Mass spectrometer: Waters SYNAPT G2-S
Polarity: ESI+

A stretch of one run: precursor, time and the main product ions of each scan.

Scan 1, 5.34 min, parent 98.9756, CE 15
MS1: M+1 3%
HIGH (> 20 %):
55.1004, 80.1640, 72.3564, 71.2582, 70.2892

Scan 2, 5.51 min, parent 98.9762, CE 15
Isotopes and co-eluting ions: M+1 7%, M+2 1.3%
HIGH (> 20 %):
57.6287, 65.1580

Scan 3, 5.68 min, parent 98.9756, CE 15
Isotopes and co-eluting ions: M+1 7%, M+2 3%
HIGH (> 20 %):
50.5115, 82.3647, 60.6299

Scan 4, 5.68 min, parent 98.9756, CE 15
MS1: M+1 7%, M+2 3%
HIGH (> 20 %):
57.6794, 69.8976

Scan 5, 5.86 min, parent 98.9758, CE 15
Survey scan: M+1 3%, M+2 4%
HIGH (> 20 %):
63.7461, 58.8474, 76.1625, 75.0956

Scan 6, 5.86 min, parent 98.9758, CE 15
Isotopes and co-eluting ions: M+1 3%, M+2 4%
HIGH (> 20 %):
79.1360

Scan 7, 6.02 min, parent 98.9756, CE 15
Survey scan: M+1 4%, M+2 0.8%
HIGH (> 20 %):
69.8302

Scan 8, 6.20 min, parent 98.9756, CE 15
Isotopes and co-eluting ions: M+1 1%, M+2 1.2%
HIGH (> 20 %):
96.3855, 52.8445, 77.4814, 88.8038, 96.1410, 76.3763

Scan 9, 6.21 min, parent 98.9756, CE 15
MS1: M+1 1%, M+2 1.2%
HIGH (> 20 %):
68.9706, 71.6077

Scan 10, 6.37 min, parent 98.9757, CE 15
HIGH (> 20 %):
55.9234, 70.8621, 67.0868, 75.6427, 80.9175, 82.3734

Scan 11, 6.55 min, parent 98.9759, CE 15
HIGH (> 20 %):
66.9491, 72.8145, 54.0171, 65.1374, 91.5413, 95.0951

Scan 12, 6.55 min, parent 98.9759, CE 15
HIGH (> 20 %):
76.3768

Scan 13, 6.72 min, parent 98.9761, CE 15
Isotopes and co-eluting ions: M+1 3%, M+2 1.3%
HIGH (> 20 %):
83.6853, 89.6495, 89.6202, 50.9270, 67.7949, 70.0283, 78.0071, 89.8503

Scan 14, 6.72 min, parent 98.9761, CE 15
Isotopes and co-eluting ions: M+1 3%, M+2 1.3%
HIGH (> 20 %):
84.3723

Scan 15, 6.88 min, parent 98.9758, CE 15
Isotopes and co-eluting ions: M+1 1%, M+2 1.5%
HIGH (> 20 %):
90.3196, 76.1342, 90.8105, 51.8403, 70.6102, 59.6670, 86.3460, 53.5177, 64.5489, 80.1614

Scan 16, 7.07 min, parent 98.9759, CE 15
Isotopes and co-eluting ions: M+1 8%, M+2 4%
HIGH (> 20 %):
96.3234, 56.6103, 64.0973, 59.4245, 94.3369
MID (5–20 %):
93.3643, 63.5247, 55.9352, 76.1559, 90.9952, 96.4685

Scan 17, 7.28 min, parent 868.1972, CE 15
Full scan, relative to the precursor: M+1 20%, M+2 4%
HIGH (> 20 %):
360.2031, 359.2003, 361.1997, 868.1989, 428.0370
MID (5–20 %):
136.0622, 429.0396, 261.1270, 362.2008, 159.0589, 262.1305
LOW (≤ 5 %):
99.0557, 257.1317, 430.0426, 137.0655

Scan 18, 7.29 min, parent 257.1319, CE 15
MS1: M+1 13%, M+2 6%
HIGH (> 20 %):
141.0688, 118.0643, 72.0454, 67.0555, 97.0401, 124.0793

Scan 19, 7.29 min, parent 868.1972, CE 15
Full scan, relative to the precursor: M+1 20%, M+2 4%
HIGH (> 20 %):
360.2038, 359.2003, 361.1999, 868.1990, 428.0368
MID (5–20 %):
136.0625, 429.0408, 261.1269, 362.2017, 159.0591, 262.1296
LOW (≤ 5 %):
257.1328, 99.0558, 430.0410

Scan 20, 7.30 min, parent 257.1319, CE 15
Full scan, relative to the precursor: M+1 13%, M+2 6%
HIGH (> 20 %):
72.0437, 67.0538, 116.0307, 243.1170, 149.0710, 88.0229, 130.0839, 97.0414, 99.0812, 183.1104

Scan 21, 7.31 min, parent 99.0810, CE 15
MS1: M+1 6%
HIGH (> 20 %):
50.9224, 66.9709, 50.9766, 73.9923, 89.9006, 73.0068
MID (5–20 %):
70.9771, 77.9043, 50.0339, 50.9923, 62.9922, 89.1223

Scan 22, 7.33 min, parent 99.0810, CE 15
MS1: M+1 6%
HIGH (> 20 %):
70.6286

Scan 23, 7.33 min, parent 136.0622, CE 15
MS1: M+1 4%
HIGH (> 20 %):
119.0374

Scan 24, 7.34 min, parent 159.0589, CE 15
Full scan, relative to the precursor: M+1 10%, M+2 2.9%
HIGH (> 20 %):
122.8263

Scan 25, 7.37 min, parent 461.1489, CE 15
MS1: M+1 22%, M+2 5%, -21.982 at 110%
HIGH (> 20 %):
269.1280, 461.1445, 136.0632, 461.1523
MID (5–20 %):
225.0842, 396.9364, 351.1758, 294.9988, 379.0437, 381.1870, 205.0244, 197.8252, 204.9931, 382.1906, 96.0835, 136.9353, 383.3922, 261.1324, 158.0628, 369.0219, 131.9442, 342.9452

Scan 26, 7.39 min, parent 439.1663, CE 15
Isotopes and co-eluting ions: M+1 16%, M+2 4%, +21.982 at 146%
HIGH (> 20 %):
136.0624, 261.1285, 166.0875, 387.0215, 67.0426, 264.0644, 342.1638, 150.0785, 410.0343, 413.1637, 98.9844, 143.0928, 137.0630, 243.1186, 363.7902, 324.0849, 183.1022, 166.0633, 192.0453, 72.0464
MID (5–20 %):
184.0395

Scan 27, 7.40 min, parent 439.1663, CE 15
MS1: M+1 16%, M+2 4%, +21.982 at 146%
HIGH (> 20 %):
114.0395, 281.1888, 380.1629, 261.1229, 352.1725, 136.0623, 192.0387, 220.9856
MID (5–20 %):
331.1676, 265.1053, 341.0919

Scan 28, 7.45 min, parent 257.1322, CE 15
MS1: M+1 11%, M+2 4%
HIGH (> 20 %):
139.1828, 98.0625, 140.0168, 202.8835, 159.0594, 114.0941, 142.0843, 115.1379, 132.0486

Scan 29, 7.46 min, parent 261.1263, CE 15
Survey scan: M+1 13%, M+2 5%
HIGH (> 20 %):
261.1294, 142.0830, 115.0582, 134.0532, 188.1941, 106.1430

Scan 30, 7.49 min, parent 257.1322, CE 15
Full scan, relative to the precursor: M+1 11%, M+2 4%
HIGH (> 20 %):
159.0591, 242.1386

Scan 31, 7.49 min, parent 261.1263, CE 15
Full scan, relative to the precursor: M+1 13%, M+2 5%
HIGH (> 20 %):
159.0546, 261.1281, 195.0926, 166.0896, 78.0375, 242.1404, 115.0347

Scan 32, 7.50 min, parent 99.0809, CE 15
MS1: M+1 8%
HIGH (> 20 %):
91.0217, 55.0674, 51.0469, 57.8979, 52.9739, 94.0717, 52.9471, 55.0517, 50.0293
MID (5–20 %):
56.0159, 72.9293, 53.9984

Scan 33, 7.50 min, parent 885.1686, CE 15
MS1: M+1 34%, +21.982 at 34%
HIGH (> 20 %):
359.2011, 330.0610, 461.1481, 479.1580, 450.0197
MID (5–20 %):
279.1143, 334.0314, 269.1285, 495.1239, 381.1842, 261.1272, 312.0526, 480.1646, 360.2063, 866.2053, 866.1879
LOW (≤ 5 %):
184.0984, 257.1337, 379.0373, 159.0557, 400.8673, 280.1194

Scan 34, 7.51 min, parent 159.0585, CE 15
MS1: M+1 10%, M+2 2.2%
HIGH (> 20 %):
113.9563, 98.9779, 151.5708

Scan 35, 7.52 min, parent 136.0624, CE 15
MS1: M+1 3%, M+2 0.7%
HIGH (> 20 %):
119.0318, 63.5236, 119.0372, 136.0614

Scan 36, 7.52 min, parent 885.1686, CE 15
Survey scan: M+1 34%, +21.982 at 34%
HIGH (> 20 %):
359.1999, 461.1493, 330.0609, 279.1143
MID (5–20 %):
479.1580, 269.1290, 381.1807, 360.2034, 334.0339, 261.1273, 450.0179, 495.1263, 312.0488, 479.1493, 432.0091, 159.0594, 477.1186
LOW (≤ 5 %):
314.9646, 257.1344, 866.1938, 854.2976

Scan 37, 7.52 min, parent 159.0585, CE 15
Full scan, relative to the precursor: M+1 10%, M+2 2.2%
HIGH (> 20 %):
98.0950, 145.0632

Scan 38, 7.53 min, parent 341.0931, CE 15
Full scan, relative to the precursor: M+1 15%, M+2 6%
HIGH (> 20 %):
161.2097, 334.3168, 220.1855, 280.9763, 93.9488, 318.8216, 323.2490, 243.1191, 283.7206, 114.0389, 307.8045
MID (5–20 %):
63.0636, 264.0618, 112.9234, 294.1042, 138.9814, 193.1019, 247.7501, 332.7400, 257.9673, 117.0690, 264.1259

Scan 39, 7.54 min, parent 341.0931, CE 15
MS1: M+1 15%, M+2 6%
HIGH (> 20 %):
100.0767, 210.0526, 175.0509, 325.1288, 98.9808, 242.0842, 298.1465

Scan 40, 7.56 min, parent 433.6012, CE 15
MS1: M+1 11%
HIGH (> 20 %):
261.1278, 136.0623
MID (5–20 %):
262.1288, 428.0371, 132.0479, 410.0283, 137.0661, 243.1173, 330.0608, 159.0580, 114.0383, 142.0863, 99.0550, 119.0368
LOW (≤ 5 %):
88.0219, 72.0441

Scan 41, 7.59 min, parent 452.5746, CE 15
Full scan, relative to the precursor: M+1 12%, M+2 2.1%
HIGH (> 20 %):
136.0627, 136.9314, 379.0315
MID (5–20 %):
220.9868, 410.0294, 264.8908, 310.9763, 313.0584, 330.0627, 300.9514, 306.0944, 216.8957, 326.0643, 178.9413, 268.8406, 100.0767, 216.9020, 249.9415
LOW (≤ 5 %):
398.0576, 359.1962, 385.3719, 448.9810

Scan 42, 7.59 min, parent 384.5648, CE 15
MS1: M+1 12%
HIGH (> 20 %):
136.0627, 136.0665, 137.0678
MID (5–20 %):
263.1242, 180.1054, 124.0792, 137.0614, 322.3123, 85.0683, 197.8965, 312.0520, 184.0960, 314.1965, 261.1321, 72.0445, 261.1262, 166.0884, 328.8960, 330.0662, 367.1430
LOW (≤ 5 %):
113.0601, 142.0856

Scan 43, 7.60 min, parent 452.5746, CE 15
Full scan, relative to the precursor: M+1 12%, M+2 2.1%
HIGH (> 20 %):
136.0603, 136.9317, 136.0642, 379.0396, 397.0519, 232.9478, 220.9928, 312.9174, 198.8854, 277.9709, 391.0064, 266.9854, 132.0469, 300.9532, 220.0876, 409.1820, 115.9516, 380.1179, 118.9232, 294.9932, 336.9517, 266.9922

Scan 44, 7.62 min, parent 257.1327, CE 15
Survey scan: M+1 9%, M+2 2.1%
HIGH (> 20 %):
73.9655, 247.1798, 85.9434, 181.9978, 217.9642, 142.0794, 171.8343, 193.2400, 173.0555, 218.2491, 89.9482, 240.9876, 100.8546, 239.1263, 79.9340, 221.2562, 90.9376, 213.8262, 84.9535, 159.9640, 95.8546, 115.0510

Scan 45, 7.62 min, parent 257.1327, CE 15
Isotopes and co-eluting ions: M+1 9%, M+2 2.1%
HIGH (> 20 %):
178.9987, 166.8861, 67.0546, 244.2672, 113.1493, 182.9642, 190.7888, 171.1037

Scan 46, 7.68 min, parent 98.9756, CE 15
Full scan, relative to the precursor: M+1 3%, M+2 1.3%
HIGH (> 20 %):
57.0059, 52.0606, 64.8885, 66.0544

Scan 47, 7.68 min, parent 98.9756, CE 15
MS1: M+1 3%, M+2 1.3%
HIGH (> 20 %):
84.5329, 79.6907, 79.7714, 64.1779, 79.7595, 55.9530, 83.0186, 67.9440

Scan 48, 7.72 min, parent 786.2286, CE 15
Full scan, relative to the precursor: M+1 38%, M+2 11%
HIGH (> 20 %):
359.2003, 261.1260
MID (5–20 %):
136.0622, 360.2029, 786.2205, 786.2370, 348.0698
LOW (≤ 5 %):
361.1961, 291.2514, 142.0873, 257.1320

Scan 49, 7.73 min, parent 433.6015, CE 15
HIGH (> 20 %):
136.0623, 261.1274, 159.0588
MID (5–20 %):
428.0355, 312.0497, 243.1151, 132.0475, 243.1233, 262.1304, 142.0873, 175.0576
LOW (≤ 5 %):
359.2098, 99.0807, 88.0220, 227.0828, 360.1972, 114.0374, 137.0590, 141.0486, 113.0604, 79.0529, 141.0697

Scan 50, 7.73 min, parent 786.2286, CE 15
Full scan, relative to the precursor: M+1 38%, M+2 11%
HIGH (> 20 %):
359.1997
MID (5–20 %):
786.2248, 261.1269, 360.1990, 348.0694, 361.2009, 136.0622, 99.0568, 243.1160
LOW (≤ 5 %):
360.2098, 159.0585, 722.8856, 257.1351, 350.0765, 359.9958, 349.0750

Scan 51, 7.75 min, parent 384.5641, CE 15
HIGH (> 20 %):
104.0832, 227.1289, 58.9638, 244.7423, 376.7971, 120.0334, 378.7664, 161.2020, 67.0064, 72.0650, 242.8820, 178.9349, 119.0357, 204.2343, 350.0947, 353.1767, 84.9796, 64.9206, 246.9618, 197.1220, 273.7776, 309.2031

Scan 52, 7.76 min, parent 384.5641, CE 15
HIGH (> 20 %):
136.0619, 212.1663, 230.0852, 97.0301, 174.8946, 318.1429, 352.2012, 114.0374, 190.1575, 350.2668, 248.1733, 313.2441, 320.8435, 328.0027

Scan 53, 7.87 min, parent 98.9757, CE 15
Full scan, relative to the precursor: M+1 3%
HIGH (> 20 %):
97.0918, 76.2641, 92.7037, 75.7552, 69.4343, 84.7924, 78.8398, 51.0628, 62.8267, 55.5409, 83.3944, 56.7083, 51.5618, 88.2098, 52.8848, 64.2851, 81.4351
MID (5–20 %):
53.8915

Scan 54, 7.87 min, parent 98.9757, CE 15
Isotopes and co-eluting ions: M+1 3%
HIGH (> 20 %):
54.0477, 61.3308, 82.8857, 56.6010

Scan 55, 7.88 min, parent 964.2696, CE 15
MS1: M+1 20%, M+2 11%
HIGH (> 20 %):
359.2015, 360.2023, 964.2761, 964.2578
MID (5–20 %):
276.8932, 526.1106, 777.0499, 85.0175, 479.1650, 864.3895, 261.1272, 440.2842, 89.8791, 159.0614, 307.2857, 932.4594, 493.1287, 856.4481, 136.0599, 430.9390, 589.9794, 789.3253

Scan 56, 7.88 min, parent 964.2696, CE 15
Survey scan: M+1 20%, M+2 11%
HIGH (> 20 %):
359.2008, 964.2679, 360.2054
MID (5–20 %):
526.1074, 144.9554, 159.0597, 428.1313, 526.1205, 261.1276, 257.1338, 99.0815
LOW (≤ 5 %):
136.0616, 718.3094, 457.8299, 933.2595, 397.8770, 879.1858, 918.3339, 458.5096, 341.0961, 106.0666, 853.1404

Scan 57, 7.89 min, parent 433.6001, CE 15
HIGH (> 20 %):
136.0623, 261.1282, 389.2762, 136.0672, 251.0603, 334.7273, 213.9989, 348.0790, 428.0407, 283.9405
MID (5–20 %):
268.8198, 188.9275, 96.8542, 105.0655, 128.0413, 273.8866, 377.9920, 204.0710, 288.6848, 417.3195, 116.8869, 359.2624

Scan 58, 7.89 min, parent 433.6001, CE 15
HIGH (> 20 %):
261.1283, 136.0630, 329.7310, 261.1226, 262.1268, 284.7234, 132.0469, 159.0589, 263.1204, 175.0555, 365.2654
MID (5–20 %):
99.0543, 72.0463, 269.2254, 141.1700, 398.3455, 283.8081, 418.2579, 429.0331, 428.0369, 128.9556, 429.0454

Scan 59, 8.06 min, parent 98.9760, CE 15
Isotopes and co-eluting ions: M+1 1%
HIGH (> 20 %):
82.0977, 61.9895, 90.9605, 80.0662, 77.0017, 82.9211, 59.0360, 61.9638, 74.9001, 69.8849, 87.0981, 72.0385

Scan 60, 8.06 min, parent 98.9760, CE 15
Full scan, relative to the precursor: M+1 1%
HIGH (> 20 %):
57.8982, 82.6327, 57.8558, 77.5497, 97.3530, 90.7062

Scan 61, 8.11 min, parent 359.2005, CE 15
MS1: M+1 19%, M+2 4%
HIGH (> 20 %):
286.1727, 99.0583, 313.7452, 297.2798
MID (5–20 %):
142.0894, 298.1538, 215.9486, 261.1257, 225.7897, 261.1327, 113.0612, 343.1430, 99.0822, 161.7948, 200.8893, 243.1175, 159.0579, 264.1292, 359.2019, 116.9829

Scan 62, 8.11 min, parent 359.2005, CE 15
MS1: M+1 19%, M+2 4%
HIGH (> 20 %):
359.1951, 261.1278, 280.8825, 159.0591, 240.1948
MID (5–20 %):
114.0382, 184.0942, 102.0372, 99.0560, 197.1278, 262.1341, 215.9983, 307.1882, 343.1589, 271.0506, 313.0969, 342.6686, 341.1686, 160.0643, 304.1531

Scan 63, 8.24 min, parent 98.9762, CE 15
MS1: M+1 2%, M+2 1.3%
HIGH (> 20 %):
93.8732, 52.9145, 92.8989, 94.9687, 89.9137, 56.0460
MID (5–20 %):
87.9261, 83.0094
